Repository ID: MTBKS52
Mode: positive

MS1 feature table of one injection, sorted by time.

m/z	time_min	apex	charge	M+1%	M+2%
113.968	13.06	4.8e1	-	-	-
156.988	13.06	1.6e1	-	-	-
145.986	13.06	5.1e0	-	-	-
145.960	13.07	2.8e1	-	-	-
263.241	13.07	2.0e1	1	25	-
394.355	13.07	1.3e1	-	-	-
153.972	13.07	1.3e1	-	-	-
111.978	13.07	1.1e1	-	-	-
417.246	13.08	3.6e1	-	-	-
130.963	13.08	1.1e1	-	-	-
158.965	13.09	4.5e1	-	-	-
140.997	13.09	3.9e1	-	-	-
546.416	13.09	2.1e1	-	-	-
112.517	13.10	2.3e1	-	-	-
319.286	13.10	9.1e0	-	-	-
165.990	13.11	3.5e1	-	-	-
285.914	13.11	8.1e0	-	-	-
109.023	13.11	5.1e0	-	-	-
100.954	13.11	5.1e0	-	-	-
138.967	13.12	6.2e0	-	-	-
213.893	13.12	6.1e0	-	-	-
108.964	13.12	5.1e0	-	-	-
243.892	13.12	3.1e1	-	-	-
338.287	13.12	3.1e1	-	-	-
417.239	13.13	3.5e1	-	-	-
436.250	13.13	7.1e0	-	-	-
143.960	13.14	4.3e1	-	-	-
284.907	13.14	1.7e1	-	-	-
429.329	13.14	1.5e1	-	-	-
182.196	13.14	8.1e0	-	-	-
101.069	13.15	1.2e1	-	-	-
243.886	13.16	3.2e1	-	-	-
113.019	13.16	3.2e1	-	-	-
213.893	13.16	6.1e0	-	-	-
555.300	13.16	5.1e0	-	-	-
100.961	13.17	6.1e0	-	-	-
137.973	13.17	1.5e1	-	-	-
489.174	13.18	1.6e1	1	38	-
114.019	13.18	9.1e0	-	-	-
155.979	13.18	7.6e0	-	-	-
